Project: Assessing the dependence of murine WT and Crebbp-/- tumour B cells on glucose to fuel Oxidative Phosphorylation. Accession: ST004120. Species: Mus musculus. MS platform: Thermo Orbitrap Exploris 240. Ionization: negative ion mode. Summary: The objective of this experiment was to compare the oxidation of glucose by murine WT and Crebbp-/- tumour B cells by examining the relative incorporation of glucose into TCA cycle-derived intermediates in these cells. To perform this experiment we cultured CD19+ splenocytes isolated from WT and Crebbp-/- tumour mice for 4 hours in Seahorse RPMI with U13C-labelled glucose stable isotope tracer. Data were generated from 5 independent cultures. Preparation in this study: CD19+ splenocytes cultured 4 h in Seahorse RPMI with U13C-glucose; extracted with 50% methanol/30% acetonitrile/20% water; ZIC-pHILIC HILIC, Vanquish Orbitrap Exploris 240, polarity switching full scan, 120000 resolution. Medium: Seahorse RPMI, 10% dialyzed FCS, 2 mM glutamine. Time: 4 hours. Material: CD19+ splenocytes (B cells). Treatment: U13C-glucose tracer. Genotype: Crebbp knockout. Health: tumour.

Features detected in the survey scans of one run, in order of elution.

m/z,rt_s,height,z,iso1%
80.965,1249,7.6e5,-,-
106.041,1250,3.4e5,-,-
83.025,1250,1.1e5,-,-
92.025,1250,4.2e4,-,-
258.921,1251,1.8e5,-,-
165.058,1252,1.1e5,-,-
73.030,1272,5.2e5,-,-
165.058,1272,1.0e5,-,-
200.119,1273,6.9e5,-,-
313.286,1274,5.9e4,-,-
106.041,1277,1.8e5,-,-
149.108,1282,7.4e5,-,-
169.098,1285,7.4e5,-,-
165.058,1291,1.2e5,-,-
76.988,1295,3.8e4,-,-
135.092,1296,5.8e4,-,-
166.050,1296,4.2e4,-,-
165.058,1300,1.2e5,-,-
106.041,1301,2.2e5,-,-
149.108,1309,6.8e5,-,-
80.965,1315,8.0e5,-,-
166.050,1320,3.7e4,-,-
76.988,1321,4.7e4,-,-
80.965,1323,7.8e5,-,-
149.108,1326,6.7e5,-,-
165.058,1329,1.1e5,1,18
166.050,1329,4.1e4,-,-
80.965,1335,7.8e5,-,-
73.030,1336,5.0e5,-,-
106.041,1339,2.4e5,-,-
165.058,1343,1.2e5,1,12
73.030,1353,5.0e5,-,-
166.051,1355,4.6e4,-,-
166.050,1356,4.3e4,-,-
73.030,1357,5.0e5,-,-
169.098,1358,7.6e5,-,-
76.988,1358,6.2e4,-,-
80.965,1362,7.6e5,-,-
106.041,1372,1.3e5,-,-
